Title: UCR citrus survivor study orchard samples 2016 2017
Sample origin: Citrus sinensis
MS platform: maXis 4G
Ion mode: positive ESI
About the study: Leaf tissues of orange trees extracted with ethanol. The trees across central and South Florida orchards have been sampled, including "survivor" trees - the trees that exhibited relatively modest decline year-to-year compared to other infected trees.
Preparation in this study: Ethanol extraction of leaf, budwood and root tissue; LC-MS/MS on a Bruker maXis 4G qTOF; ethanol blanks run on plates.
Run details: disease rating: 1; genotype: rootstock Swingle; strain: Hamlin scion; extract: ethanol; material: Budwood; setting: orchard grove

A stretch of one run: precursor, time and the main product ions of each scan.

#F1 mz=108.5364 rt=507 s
87.007 426 | 96.007 999 | 97.991 314 | 105.016 629

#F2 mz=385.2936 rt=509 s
152.000 120 | 221.927 153 | 262.909 117 | 318.105 93 | 319.017 103 | 330.910 117 | 341.860 113 | 366.120 260 | 381.352 100 | 385.291 999

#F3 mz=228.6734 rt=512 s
140.097 219 | 154.114 678 | 159.044 313 | 175.039 613 | 185.115 268 | 193.130 418 | 204.933 179 | 207.145 999 | 207.933 183 | 213.053 171

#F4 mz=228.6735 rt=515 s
154.111 202 | 159.046 292 | 173.060 202 | 175.038 999 | 185.042 223 | 187.038 480 | 204.963 279 | 207.103 236 | 207.143 515 | 213.054 476

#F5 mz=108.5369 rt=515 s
87.003 999 | 93.035 309 | 95.008 236 | 96.007 690

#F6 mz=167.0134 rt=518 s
84.959 999 | 102.969 98 | 121.067 98 | 123.057 140 | 124.075 111 | 125.966 111 | 125.986 417 | 144.002 446 | 153.005 128 | 162.005 638

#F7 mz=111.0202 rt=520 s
87.003 337 | 88.007 447 | 96.006 151 | 97.011 999 | 97.030 290 | 106.015 470 | 109.031 232

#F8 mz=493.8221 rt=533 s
111.023 43 | 247.741 60 | 357.733 53 | 367.241 46 | 379.738 48 | 426.804 44 | 429.845 42 | 484.831 53 | 486.841 43 | 493.823 999

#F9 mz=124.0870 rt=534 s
84.958 166 | 124.086 999

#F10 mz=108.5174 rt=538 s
74.938 799 | 87.004 999 | 98.014 942 | 99.904 428 | 100.096 457 | 105.007 942 | 106.850 685

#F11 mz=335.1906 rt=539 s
111.079 595 | 169.033 928 | 222.064 571 | 233.000 975 | 268.879 571 | 274.833 571 | 293.706 737 | 305.220 595 | 310.002 642 | 329.146 999

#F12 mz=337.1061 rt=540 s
165.993 85 | 200.918 95 | 219.868 95 | 273.704 104 | 275.201 101 | 288.886 79 | 294.069 88 | 332.094 107 | 335.151 95 | 337.104 999

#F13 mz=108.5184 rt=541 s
87.007 694 | 96.011 999 | 100.022 361 | 105.015 943

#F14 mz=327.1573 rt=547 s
116.984 343 | 121.028 323 | 135.033 382 | 155.083 274 | 264.930 294 | 271.100 999 | 278.985 274 | 283.353 274 | 285.112 352 | 285.150 362

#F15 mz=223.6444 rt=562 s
149.014 123 | 155.978 85 | 167.025 295 | 174.124 93 | 184.991 134 | 194.129 175 | 202.999 91 | 203.104 99 | 203.131 596 | 212.138 999

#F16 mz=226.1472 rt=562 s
85.101 60 | 95.084 82 | 131.003 112 | 149.013 264 | 167.024 336 | 175.039 88 | 194.138 60 | 203.131 496 | 212.137 999 | 214.138 90

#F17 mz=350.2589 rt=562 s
112.028 259 | 123.115 60 | 131.003 135 | 149.019 98 | 229.085 65 | 239.239 175 | 313.272 71 | 331.214 189 | 331.291 81 | 350.258 999

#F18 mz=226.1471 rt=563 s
131.003 243 | 167.025 147 | 175.033 197 | 179.952 189 | 187.029 127 | 194.133 204 | 201.074 131 | 203.128 201 | 212.133 999 | 221.149 281

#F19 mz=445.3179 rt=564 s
111.043 113 | 241.188 79 | 241.220 999 | 242.216 77 | 245.141 108 | 337.821 75 | 356.075 69 | 387.256 71 | 419.833 81 | 427.315 190

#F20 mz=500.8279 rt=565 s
261.167 25 | 268.156 26 | 317.212 43 | 322.194 28 | 336.212 23 | 402.275 33 | 431.808 28 | 486.829 25 | 499.072 25 | 500.832 999

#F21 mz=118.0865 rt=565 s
94.941 54 | 118.087 999

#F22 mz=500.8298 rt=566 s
317.200 27 | 326.210 25 | 344.213 32 | 365.717 30 | 403.687 26 | 430.286 27 | 478.849 32 | 486.833 27 | 487.356 24 | 500.830 999

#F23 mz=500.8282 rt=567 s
87.098 43 | 179.093 49 | 236.138 50 | 258.118 49 | 341.202 57 | 369.350 46 | 396.261 47 | 443.800 49 | 487.363 60 | 500.829 999

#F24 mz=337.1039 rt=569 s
244.025 621 | 247.877 540 | 272.893 837 | 276.870 567 | 288.898 540 | 289.848 999 | 290.061 702 | 292.900 567 | 315.237 702 | 317.187 621

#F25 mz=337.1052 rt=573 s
209.037 114 | 228.888 97 | 234.958 145 | 291.916 101 | 301.299 101 | 306.110 198 | 313.150 150 | 315.101 110 | 335.163 97 | 337.106 999

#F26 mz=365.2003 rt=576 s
83.021 79 | 99.112 96 | 316.085 79 | 318.901 85 | 337.154 82 | 337.205 999 | 341.022 76 | 348.310 71 | 355.219 353 | 363.241 82

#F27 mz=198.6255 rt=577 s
124.034 79 | 156.894 130 | 156.963 197 | 167.042 157 | 169.075 142 | 171.027 134 | 174.974 999 | 178.097 153 | 179.022 94 | 197.106 94

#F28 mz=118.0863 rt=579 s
116.975 132 | 117.983 138 | 118.086 999 | 118.121 61

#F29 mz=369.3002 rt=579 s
176.071 127 | 214.040 141 | 248.932 123 | 249.034 109 | 277.889 177 | 279.889 127 | 298.902 145 | 310.912 118 | 342.837 114 | 369.301 999

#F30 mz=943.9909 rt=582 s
332.823 129 | 611.473 100 | 720.221 171 | 749.364 142 | 754.107 112 | 756.707 100 | 764.107 129 | 869.627 142 | 881.828 104 | 944.003 999

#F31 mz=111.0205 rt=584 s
79.000 241 | 88.023 365 | 91.010 200 | 97.010 999 | 97.027 544 | 100.015 620 | 105.010 193 | 106.009 400 | 107.013 400 | 111.022 193

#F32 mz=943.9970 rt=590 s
259.097 132 | 459.840 141 | 495.759 124 | 560.759 128 | 586.607 158 | 605.975 162 | 613.237 124 | 630.684 137 | 806.696 141 | 943.988 999

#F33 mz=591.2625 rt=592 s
444.232 63 | 445.199 46 | 445.233 70 | 461.233 89 | 487.250 118 | 531.242 96 | 532.235 82 | 533.251 85 | 534.250 49 | 591.261 999

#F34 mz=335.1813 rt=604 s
81.068 275 | 135.012 187 | 203.026 187 | 221.035 441 | 294.729 208 | 295.196 225 | 303.234 208 | 313.200 166 | 331.216 999 | 335.180 799

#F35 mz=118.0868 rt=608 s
76.932 157 | 118.085 999

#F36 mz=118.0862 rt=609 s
76.933 55 | 118.087 999

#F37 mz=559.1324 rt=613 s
200.931 47 | 225.060 44 | 269.082 43 | 371.092 54 | 373.099 65 | 374.101 44 | 426.306 63 | 444.846 81 | 530.508 50 | 559.132 999

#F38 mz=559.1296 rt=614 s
177.900 71 | 299.083 127 | 301.067 81 | 364.254 75 | 373.098 101 | 374.109 69 | 419.312 77 | 457.720 73 | 518.369 73 | 559.130 999

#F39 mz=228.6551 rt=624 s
131.053 359 | 148.086 174 | 159.041 153 | 175.044 999 | 184.991 217 | 187.040 539 | 189.117 159 | 205.987 180 | 208.062 153 | 213.058 185

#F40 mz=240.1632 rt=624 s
83.093 96 | 95.085 129 | 131.002 568 | 149.014 760 | 167.022 716 | 192.915 98 | 208.136 129 | 217.118 105 | 217.145 999 | 226.150 751

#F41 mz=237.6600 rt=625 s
83.087 132 | 95.091 67 | 97.100 156 | 110.972 58 | 131.000 202 | 138.069 77 | 149.016 442 | 167.024 250 | 217.149 999 | 226.154 624

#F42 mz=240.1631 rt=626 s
86.103 85 | 95.087 102 | 131.000 390 | 149.013 373 | 167.023 197 | 208.143 146 | 217.115 54 | 217.148 722 | 226.151 999 | 235.166 62

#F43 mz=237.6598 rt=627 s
95.083 147 | 149.012 416 | 167.024 302 | 179.083 122 | 208.138 184 | 216.994 106 | 217.150 881 | 219.903 163 | 221.127 110 | 226.152 999

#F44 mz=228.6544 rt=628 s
114.943 268 | 119.974 537 | 131.051 859 | 163.967 547 | 175.039 999 | 185.055 440 | 187.042 258 | 201.051 505 | 201.089 258 | 213.060 827

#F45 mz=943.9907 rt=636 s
563.339 160 | 607.588 141 | 616.540 151 | 622.760 113 | 664.133 104 | 685.790 113 | 725.813 118 | 746.658 207 | 882.501 108 | 944.003 999

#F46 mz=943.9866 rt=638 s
115.966 106 | 340.297 102 | 449.848 106 | 469.304 138 | 705.179 106 | 746.571 114 | 768.674 106 | 780.615 126 | 906.880 102 | 943.988 999

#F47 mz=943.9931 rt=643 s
577.937 247 | 594.419 116 | 609.132 141 | 695.356 146 | 706.561 187 | 728.607 131 | 730.146 141 | 845.908 136 | 906.033 131 | 943.994 999

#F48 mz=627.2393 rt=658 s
479.169 31 | 480.167 27 | 481.171 28 | 494.192 69 | 495.179 32 | 539.197 47 | 567.217 102 | 568.219 40 | 569.217 43 | 627.238 999

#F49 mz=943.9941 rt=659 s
180.983 124 | 245.198 119 | 330.252 150 | 333.036 128 | 479.022 110 | 719.711 150 | 783.914 119 | 877.602 124 | 905.036 115 | 944.001 999

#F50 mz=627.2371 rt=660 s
461.238 79 | 465.174 87 | 539.186 95 | 567.225 97 | 569.214 154 | 578.670 87 | 584.869 127 | 597.458 95 | 624.969 106 | 627.237 999

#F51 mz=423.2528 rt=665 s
174.985 263 | 176.985 282 | 177.003 325 | 359.209 574 | 377.221 999 | 378.223 272 | 379.223 282 | 395.237 894 | 397.222 564 | 400.232 540

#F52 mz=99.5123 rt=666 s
97.007 305 | 98.011 342 | 99.512 999

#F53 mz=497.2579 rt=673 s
205.010 173 | 227.058 236 | 332.160 265 | 335.153 999 | 335.265 236 | 336.155 353 | 337.130 187 | 337.157 205 | 337.169 247 | 367.148 184

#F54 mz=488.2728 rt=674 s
85.030 60 | 99.044 71 | 147.188 62 | 187.107 59 | 207.017 77 | 221.036 102 | 317.185 121 | 335.194 331 | 349.658 108 | 488.275 999

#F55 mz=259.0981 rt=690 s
110.080 121 | 159.015 111 | 201.056 138 | 217.050 149 | 227.068 152 | 228.892 159 | 236.897 149 | 243.066 145 | 244.074 128 | 259.100 999

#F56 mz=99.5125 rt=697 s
88.006 809 | 96.012 125 | 96.978 143 | 97.011 999

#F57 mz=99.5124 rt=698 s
88.002 177 | 88.504 146 | 97.009 999 | 98.005 280 | 99.512 579

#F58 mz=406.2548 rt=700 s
199.065 249 | 375.234 185 | 385.742 999 | 386.244 628 | 386.724 198 | 394.745 932 | 395.238 472 | 395.749 223 | 397.257 266 | 398.226 266

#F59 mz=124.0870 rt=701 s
116.971 12 | 124.087 999

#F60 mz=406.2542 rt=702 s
85.028 414 | 127.039 278 | 145.052 293 | 384.742 242 | 385.741 999 | 386.241 262 | 386.737 404 | 394.745 696 | 395.247 616 | 396.745 394

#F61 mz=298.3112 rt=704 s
90.975 146 | 210.890 102 | 212.195 107 | 233.901 417 | 234.902 133 | 235.902 111 | 247.028 107 | 256.875 107 | 296.298 266 | 298.314 999

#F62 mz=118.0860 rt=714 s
76.932 81 | 118.087 999

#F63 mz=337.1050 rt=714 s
83.087 137 | 85.102 110 | 151.149 142 | 229.139 105 | 287.901 115 | 311.193 110 | 313.861 133 | 321.305 105 | 333.869 142 | 337.108 999

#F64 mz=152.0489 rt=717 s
112.910 81 | 126.065 81 | 127.057 59 | 134.938 74 | 135.928 43 | 136.071 81 | 152.049 999

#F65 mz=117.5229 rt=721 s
76.928 521 | 104.938 999

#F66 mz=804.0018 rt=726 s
127.036 99 | 335.257 163 | 497.314 222 | 498.318 108 | 521.302 156 | 522.302 104 | 799.535 108 | 800.531 999 | 801.527 154 | 803.999 771

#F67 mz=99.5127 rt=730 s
88.005 500 | 97.007 999 | 97.110 233

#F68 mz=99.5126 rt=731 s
90.504 250 | 97.010 999 | 97.046 143 | 99.512 803

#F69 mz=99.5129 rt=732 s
74.936 77 | 88.006 443 | 89.083 118 | 97.009 999 | 98.009 130

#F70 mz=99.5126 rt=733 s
82.063 120 | 87.961 96 | 88.008 488 | 88.929 66 | 97.010 999

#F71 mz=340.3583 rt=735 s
158.964 53 | 162.907 88 | 224.129 67 | 248.214 83 | 298.341 85 | 299.251 104 | 308.089 61 | 310.854 48 | 338.345 157 | 340.355 999

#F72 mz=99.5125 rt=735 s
74.941 444 | 88.005 619 | 89.002 619 | 97.009 824 | 98.004 999

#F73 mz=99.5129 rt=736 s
74.937 154 | 88.004 572 | 97.009 999

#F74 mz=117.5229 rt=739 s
74.937 599 | 76.931 770 | 78.043 657 | 109.917 999 | 109.937 342

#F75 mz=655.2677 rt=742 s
190.904 42 | 463.724 41 | 479.157 47 | 487.247 39 | 495.196 65 | 559.262 75 | 595.251 181 | 596.243 75 | 597.244 75 | 655.267 999

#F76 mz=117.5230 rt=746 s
76.933 956 | 80.940 446 | 94.945 999 | 98.008 552 | 100.957 531

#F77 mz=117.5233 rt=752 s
75.946 469 | 76.933 775 | 88.005 469 | 94.946 999 | 104.016 713

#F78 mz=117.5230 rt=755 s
76.932 785 | 94.939 999 | 102.058 749 | 115.960 714

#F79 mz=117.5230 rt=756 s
75.055 392 | 76.934 999 | 94.944 470

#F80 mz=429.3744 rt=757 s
124.115 104 | 131.084 108 | 165.094 171 | 196.181 119 | 215.191 119 | 231.066 108 | 289.218 149 | 294.178 116 | 294.920 123 | 429.380 999

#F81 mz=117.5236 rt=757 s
83.080 666 | 94.943 697 | 104.017 999 | 115.965 636

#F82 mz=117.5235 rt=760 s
82.529 999 | 106.519 956

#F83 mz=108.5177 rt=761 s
97.011 656 | 99.511 225 | 106.015 382 | 108.520 999

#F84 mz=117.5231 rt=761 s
104.934 500 | 111.955 999

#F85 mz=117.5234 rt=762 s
107.943 999

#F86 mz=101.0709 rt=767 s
89.005 70 | 94.944 17 | 98.006 54 | 99.008 32 | 101.069 999

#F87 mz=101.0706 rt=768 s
98.006 130 | 101.072 999

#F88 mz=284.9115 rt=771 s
210.879 211 | 217.907 144 | 228.894 270 | 233.899 387 | 251.911 459 | 252.914 185 | 259.901 166 | 261.897 999 | 279.910 446 | 283.125 144

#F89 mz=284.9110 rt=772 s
210.881 310 | 212.880 262 | 220.870 349 | 228.896 262 | 233.901 577 | 238.882 267 | 243.887 252 | 256.893 359 | 261.897 999 | 279.904 616

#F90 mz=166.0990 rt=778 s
83.062 132 | 107.084 76 | 121.092 132 | 123.082 172 | 124.088 223 | 125.073 101 | 126.066 152 | 149.069 142 | 166.100 999

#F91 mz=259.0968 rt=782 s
90.976 136 | 170.073 78 | 172.075 76 | 205.049 170 | 218.879 81 | 220.890 99 | 232.179 78 | 234.899 131 | 243.074 144 | 259.099 999

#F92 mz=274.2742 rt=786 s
82.946 98 | 107.966 236 | 125.083 102 | 163.106 86 | 167.057 90 | 202.136 102 | 216.084 86 | 227.092 102 | 234.124 135 | 274.277 999

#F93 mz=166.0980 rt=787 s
82.065 321 | 84.077 247 | 96.079 259 | 123.067 234 | 124.087 999 | 125.085 407 | 126.069 642 | 126.091 358 | 148.086 284 | 148.104 481

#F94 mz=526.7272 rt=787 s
162.905 93 | 190.902 999 | 208.912 183 | 286.823 101 | 300.782 96 | 316.780 82 | 342.768 87 | 364.774 93 | 416.018 87 | 523.575 93

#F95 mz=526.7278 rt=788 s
80.948 149 | 188.909 198 | 190.863 97 | 190.902 999 | 191.908 142 | 209.913 108 | 252.114 112 | 322.816 123 | 391.853 119 | 434.893 101

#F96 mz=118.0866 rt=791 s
75.925 48 | 76.934 59 | 94.944 26 | 115.966 57 | 118.087 999

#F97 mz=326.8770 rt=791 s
90.977 293 | 158.965 452 | 228.893 358 | 233.898 368 | 243.886 472 | 261.895 924 | 263.881 343 | 279.906 999 | 284.910 452 | 285.118 298

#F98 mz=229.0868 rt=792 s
147.046 123 | 148.074 98 | 158.969 137 | 163.971 158 | 173.074 102 | 173.098 109 | 175.039 492 | 185.061 144 | 186.986 106 | 229.089 999

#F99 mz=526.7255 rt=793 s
124.935 119 | 133.082 104 | 190.791 123 | 190.903 999 | 191.822 165 | 191.900 161 | 208.913 204 | 275.080 135 | 385.108 111 | 488.277 173

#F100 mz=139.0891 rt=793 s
116.972 308 | 121.038 75 | 139.087 999
